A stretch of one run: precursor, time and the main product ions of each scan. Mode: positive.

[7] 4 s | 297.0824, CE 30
73.047	9
91.058	23
225.043	15
226.044	4
265.018	6
266.999	18
267.999	5
281.050	46
282.051	14
283.031	100
284.031	30

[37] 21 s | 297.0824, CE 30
73.047	11
91.058	23
225.043	15
226.044	4
265.019	7
266.999	17
268.000	4
281.050	47
282.051	16
283.031	100
284.031	28

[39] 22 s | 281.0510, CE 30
57.071	4
73.048	5
91.058	10
149.023	11
150.027	9
164.920	8
167.056	7
221.084	16
222.084	5
225.043	4
239.095	100
240.096	19
281.051	4

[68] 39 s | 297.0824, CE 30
73.047	10
91.058	24
225.043	16
226.044	4
265.019	7
266.021	3
266.999	18
268.000	4
281.051	48
282.051	15
283.031	100
284.031	30

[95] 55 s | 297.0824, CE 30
73.047	9
91.058	24
225.043	17
226.044	4
265.019	6
266.999	18
267.999	4
281.050	46
282.051	14
283.031	100
284.031	29

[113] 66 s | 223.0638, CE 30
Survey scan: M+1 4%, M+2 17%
73.047	5
91.058	13
133.013	2
149.024	18
150.027	2
176.984	3
177.054	3
190.998	2
192.978	3
207.031	26
208.030	5
209.009	5
210.011	2
223.064	100

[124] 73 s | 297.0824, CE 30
73.047	11
91.058	23
225.043	16
226.044	4
265.018	7
266.999	18
268.000	5
281.050	49
282.051	16
283.031	100
284.031	30

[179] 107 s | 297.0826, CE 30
73.047	10
91.058	24
225.043	17
226.044	4
265.019	8
266.999	17
267.999	4
281.050	51
282.051	16
283.031	100
284.031	29

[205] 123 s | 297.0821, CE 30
73.047	11
91.058	24
225.043	17
226.044	4
265.019	6
266.999	17
268.000	4
281.050	45
282.051	15
283.031	100
284.031	28

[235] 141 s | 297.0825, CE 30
73.047	10
91.058	22
225.043	17
226.043	3
265.019	6
266.999	16
267.999	4
281.050	46
282.051	14
283.031	100
284.031	29

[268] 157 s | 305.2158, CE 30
69.071	31
70.074	4
111.117	100
112.121	18
199.169	6

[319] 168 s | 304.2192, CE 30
69.071	28
111.117	100
112.121	8
199.169	6

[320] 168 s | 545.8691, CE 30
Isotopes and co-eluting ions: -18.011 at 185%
51.058	48
151.131	73
206.986	67
215.097	72
336.803	77
408.787	100

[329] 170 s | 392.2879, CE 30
149.024	3
376.259	100

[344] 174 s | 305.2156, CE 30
69.071	29
70.074	3
111.117	100
112.121	21
199.169	7

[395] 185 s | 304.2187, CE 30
69.071	26
111.117	100
112.121	9
199.170	7

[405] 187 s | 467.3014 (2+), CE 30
73.029	8
80.055	13
87.044	14
89.061	100
91.594	11
102.068	11
124.081	7
131.070	11
133.086	89
149.118	5
155.099	8
177.112	32
221.139	10
283.176	6

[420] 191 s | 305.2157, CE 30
69.071	29
70.074	3
111.117	100
112.121	18
199.170	6

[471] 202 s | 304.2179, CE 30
69.071	27
111.117	100
112.121	9
199.170	7

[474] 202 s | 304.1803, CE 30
69.071	27
111.117	100
112.121	8
199.170	7

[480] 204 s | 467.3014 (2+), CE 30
73.029	9
73.065	5
80.055	12
87.045	15
89.061	100
91.592	10
102.068	13
124.081	8
131.070	7
133.086	80
134.089	5
177.112	38
221.139	12
263.949	6

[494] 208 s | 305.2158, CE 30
69.071	29
70.074	3
111.117	100
112.121	20
199.170	7

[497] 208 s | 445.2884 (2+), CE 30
73.029	9
80.055	10
87.045	13
89.060	100
91.595	15
102.068	15
111.117	11
124.081	11
133.086	71
155.099	7
164.105	8
177.113	29
199.125	8
203.128	8

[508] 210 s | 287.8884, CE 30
69.071	49
70.074	4
111.117	100
112.121	12

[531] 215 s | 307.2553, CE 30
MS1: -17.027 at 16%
69.071	37
70.074	18
71.050	4
71.077	5
76.022	9
111.117	100
112.121	82
113.124	31
162.022	9
179.048	6
201.176	7
224.927	10
266.938	10
266.971	5

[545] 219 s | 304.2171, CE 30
69.071	26
111.117	100
112.121	8
199.170	7

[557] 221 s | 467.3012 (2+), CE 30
73.029	10
73.065	6
80.055	6
87.045	11
89.061	100
91.595	12
102.068	12
124.081	8
131.071	7
133.086	82
155.099	9
177.112	32
283.174	5
880.315	5

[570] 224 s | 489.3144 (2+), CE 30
73.029	8
80.055	10
87.045	14
89.060	100
90.064	5
91.595	18
102.068	8
115.076	6
133.086	68
146.094	6
155.098	10
177.112	26
264.039	5
340.569	6

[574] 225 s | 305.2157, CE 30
69.071	30
70.074	4
111.117	100
112.121	18
199.169	6

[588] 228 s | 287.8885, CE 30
69.071	52
70.074	4
111.117	100
112.121	14

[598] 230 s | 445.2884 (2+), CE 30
73.029	8
80.055	11
87.045	15
89.060	100
91.594	11
102.068	13
111.117	13
133.086	79
134.090	11
155.099	8
177.113	33
203.128	8
221.139	11
359.030	10

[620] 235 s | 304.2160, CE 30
69.071	25
111.117	100
112.121	9
199.170	8

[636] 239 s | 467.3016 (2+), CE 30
73.029	6
80.055	15
87.045	11
89.060	100
90.064	5
91.594	10
102.068	7
124.081	6
131.070	6
133.086	82
155.099	6
177.112	27
221.139	7
283.176	6

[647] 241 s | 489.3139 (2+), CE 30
73.029	12
80.055	13
87.045	11
89.060	100
91.595	11
102.068	14
133.086	73
155.099	8
177.113	31
199.125	6
221.139	6
283.176	6
370.817	6
475.415	5

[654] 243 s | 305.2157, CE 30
69.071	30
70.074	4
111.117	100
112.121	18
199.170	6

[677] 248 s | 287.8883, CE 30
69.071	51
70.074	3
111.117	100
112.121	12

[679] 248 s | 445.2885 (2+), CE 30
69.071	9
73.029	13
80.055	12
87.045	11
89.061	100
91.590	12
102.068	17
111.117	15
124.081	10
133.086	91
155.099	9
177.112	31
203.129	9
359.029	7

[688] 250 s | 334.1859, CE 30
69.071	56
89.060	63
97.065	88
99.045	56
101.060	85
109.065	48
111.117	73
113.060	85
149.024	60
252.922	100
253.866	96
269.907	60
270.905	89
271.876	92

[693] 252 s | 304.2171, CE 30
69.071	26
111.117	100
112.121	8
199.170	7

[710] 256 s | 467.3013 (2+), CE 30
73.029	8
80.055	9
87.045	14
89.061	100
91.591	6
102.068	10
107.071	4
124.081	9
133.086	75
134.090	4
146.094	7
155.100	8
177.112	24
221.139	9

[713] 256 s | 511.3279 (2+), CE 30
87.044	17
89.061	100
91.589	23
91.595	35
121.670	17
123.081	16
131.071	18
133.086	67
177.113	22
263.580	18
276.909	20
294.919	31
338.804	19
415.150	17

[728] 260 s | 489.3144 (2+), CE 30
73.029	8
80.055	9
87.045	16
89.060	100
91.595	8
97.065	8
102.068	19
115.076	10
124.081	12
133.086	91
164.106	8
177.112	27
221.138	12
264.039	7

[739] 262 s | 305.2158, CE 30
69.071	31
70.074	3
111.117	100
112.121	20
199.169	7

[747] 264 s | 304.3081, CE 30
69.071	26
111.117	100
112.121	9
199.170	7

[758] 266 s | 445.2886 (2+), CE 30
73.029	9
87.045	9
89.060	100
91.593	11
97.065	7
102.068	8
111.117	9
124.081	12
133.086	61
177.113	24
203.129	9
336.803	21
359.024	7
381.801	13

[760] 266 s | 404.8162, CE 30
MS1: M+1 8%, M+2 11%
54.005	28
97.065	51
123.080	49
149.024	38
169.086	48
181.805	41
299.062	51
318.865	66
336.803	100
336.875	81
370.409	39

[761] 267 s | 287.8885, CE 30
69.071	51
70.074	4
111.117	100
112.121	14

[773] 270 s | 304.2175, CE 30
69.071	26
111.117	100
112.121	8
199.170	8

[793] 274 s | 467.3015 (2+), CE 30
73.029	10
80.055	11
87.045	13
89.060	100
91.592	10
102.068	12
131.070	5
133.086	82
134.089	6
155.099	5
177.112	25
221.139	13
664.675	5
737.633	5

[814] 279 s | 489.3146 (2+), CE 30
73.029	7
80.056	8
87.045	10
89.061	100
91.589	9
91.595	11
97.065	7
102.068	10
124.081	8
133.086	72
134.089	7
155.099	7
177.112	29
533.196	6

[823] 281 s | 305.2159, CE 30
69.071	29
70.074	3
111.117	100
112.121	19
199.170	6

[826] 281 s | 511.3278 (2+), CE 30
73.029	10
80.055	11
87.045	12
89.060	100
91.589	18
91.595	33
102.068	19
116.915	10
133.086	74
177.112	16
218.201	11
276.909	15
461.152	10
667.515	11

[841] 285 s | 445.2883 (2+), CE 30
69.071	12
73.029	16
80.056	9
87.045	13
89.061	100
90.063	6
91.592	14
111.117	15
115.076	6
124.082	8
133.086	76
177.113	22
221.140	8
429.249	11

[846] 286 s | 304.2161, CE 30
69.071	26
111.117	100
112.121	9
199.170	7

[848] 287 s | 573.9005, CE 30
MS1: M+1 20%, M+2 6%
73.991	75
112.058	80
176.935	84
208.911	100
241.049	88

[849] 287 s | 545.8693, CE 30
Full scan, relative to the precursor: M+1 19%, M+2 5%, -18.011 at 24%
70.879	84
77.082	83
167.181	83
174.005	100
243.931	96

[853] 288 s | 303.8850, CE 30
69.071	25
111.117	100
199.170	8

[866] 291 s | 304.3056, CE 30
69.071	26
111.117	100
112.121	9
199.170	7

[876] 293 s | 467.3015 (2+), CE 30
73.029	8
80.055	11
87.045	12
89.060	100
91.595	5
102.068	13
111.081	5
115.076	4
124.081	8
133.086	83
155.099	4
175.096	5
177.112	28
661.692	4

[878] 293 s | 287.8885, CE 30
69.071	51
70.074	4
111.117	100
112.121	12

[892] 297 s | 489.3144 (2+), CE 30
73.029	14
73.065	7
80.056	9
87.045	12
89.061	100
91.592	16
97.065	7
99.045	7
102.068	16
124.081	9
133.086	80
177.112	33
199.126	9
221.139	9

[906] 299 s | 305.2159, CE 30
69.071	30
70.074	3
111.117	100
112.121	20
199.170	7

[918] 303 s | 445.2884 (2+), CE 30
80.055	14
87.045	14
89.060	100
102.068	11
124.081	9
133.086	81
134.090	8
155.100	10
177.112	34
203.128	8
318.792	8
336.803	10
359.029	9
381.800	14

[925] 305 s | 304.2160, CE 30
69.071	25
111.117	100
112.121	8
199.170	7

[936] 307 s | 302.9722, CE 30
69.071	24
111.117	100
199.169	8

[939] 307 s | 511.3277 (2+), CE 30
87.044	15
89.060	100
91.593	65
133.086	77
149.684	14
177.113	26
180.682	17
267.152	17
276.913	17
338.804	23
753.194	18

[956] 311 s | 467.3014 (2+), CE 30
73.029	11
80.055	7
87.045	12
89.060	100
90.064	5
91.591	7
91.596	5
102.068	12
133.086	82
155.099	5
168.108	4
177.112	29
318.792	4
580.118	5

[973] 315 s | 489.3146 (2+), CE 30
73.029	8
80.055	11
87.045	14
89.060	100
91.594	13
97.065	7
101.060	6
102.068	13
124.081	8
133.086	88
155.099	6
164.104	9
177.112	27
221.139	6

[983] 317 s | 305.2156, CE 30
69.071	29
70.074	3
111.117	100
112.121	20
199.170	7

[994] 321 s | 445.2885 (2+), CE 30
69.071	6
73.029	7
80.055	8
87.045	14
89.060	100
91.593	8
102.068	17
111.117	10
124.081	9
133.086	61
155.099	7
177.112	33
203.128	13
359.030	6

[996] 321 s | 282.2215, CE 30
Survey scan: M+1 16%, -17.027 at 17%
83.086	6
222.961	30
223.061	6
252.732	6
282.222	100

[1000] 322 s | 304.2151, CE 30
69.071	26
111.117	100
112.121	8
199.170	7

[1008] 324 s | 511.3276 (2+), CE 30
73.066	11
89.061	100
91.593	32
110.307	10
133.086	85
134.089	12
177.113	25
205.335	13
258.402	12
276.909	11
433.803	13
592.413	12
612.518	12
1013.193	14

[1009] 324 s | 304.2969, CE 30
69.071	26
111.117	100
112.121	9
199.170	7

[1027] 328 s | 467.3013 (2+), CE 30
73.029	11
80.055	10
87.045	12
89.060	100
90.064	6
102.068	13
133.086	82
146.094	5
149.118	5
155.099	7
177.112	31
199.126	8
221.139	5
382.456	5

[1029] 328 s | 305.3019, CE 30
69.071	31
70.074	5
111.117	100
112.121	29
199.169	6
200.173	3

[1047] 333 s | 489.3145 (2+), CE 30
73.029	11
87.045	14
89.061	100
91.594	15
102.068	10
123.081	7
124.082	7
131.070	6
133.086	71
134.090	7
177.113	24
221.139	7
670.302	6
808.455	6

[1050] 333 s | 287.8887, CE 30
69.071	53
70.074	4
71.050	3
111.117	100
112.121	13

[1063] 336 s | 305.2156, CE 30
69.071	28
70.074	3
111.117	100
112.121	20
199.170	6

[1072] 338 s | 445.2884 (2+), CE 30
69.071	9
73.029	9
80.055	16
87.045	11
89.060	100
91.595	11
102.068	12
111.117	9
113.060	9
124.081	10
133.086	68
177.112	25
203.128	13
359.030	7

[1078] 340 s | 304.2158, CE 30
69.071	26
111.117	100
112.121	8
199.170	7

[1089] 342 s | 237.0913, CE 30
70.959	9
97.008	32
106.992	34
111.985	20
113.964	13
125.003	100
130.979	20
134.987	27
148.990	17
149.024	11
152.998	97
156.011	10
167.050	10
174.021	16

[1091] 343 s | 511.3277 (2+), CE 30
80.055	16
82.217	14
89.061	100
91.594	36
133.086	91
155.099	12
177.112	26
222.638	12
248.251	11
401.559	12
535.625	12
620.886	15
716.153	13

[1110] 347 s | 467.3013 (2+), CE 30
73.029	7
80.056	12
87.045	13
89.061	100
90.064	5
91.594	9
102.068	12
107.070	6
124.081	9
133.086	76
134.090	8
155.099	6
177.113	25
221.140	8

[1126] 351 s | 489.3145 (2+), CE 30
73.029	7
73.066	6
80.055	7
87.045	9
89.060	100
91.592	10
102.068	19
113.060	7
133.086	69
177.113	26
301.918	6
432.432	5
437.165	6
778.613	5

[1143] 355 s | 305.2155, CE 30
69.071	29
70.074	3
111.117	100
112.121	18
199.169	6

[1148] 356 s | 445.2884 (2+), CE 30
80.055	10
87.045	9
89.061	100
91.592	11
97.065	8
102.068	13
111.118	10
115.076	7
124.081	13
133.086	80
134.090	8
155.099	12
177.113	25
203.128	7

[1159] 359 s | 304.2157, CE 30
69.071	25
111.117	100
112.121	8
199.170	8

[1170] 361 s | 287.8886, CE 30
69.071	55
70.074	4
111.117	100
112.121	13

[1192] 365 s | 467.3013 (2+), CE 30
73.029	8
80.055	12
87.045	12
89.060	100
90.064	6
91.594	8
102.068	10
124.081	10
131.071	8
133.086	71
155.100	11
164.104	6
177.113	25
336.804	6

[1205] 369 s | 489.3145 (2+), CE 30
73.029	9
80.055	13
87.045	13
89.061	100
102.068	16
113.060	8
133.086	96
134.090	7
149.118	7
155.100	12
155.601	7
177.112	28
221.139	9
542.945	8

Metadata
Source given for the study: Reticulitermes speratus
Mass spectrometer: Q Exactive
This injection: isolate: KF_MT552; tissue: King food; organism: Reticulitermes speratus
Accession: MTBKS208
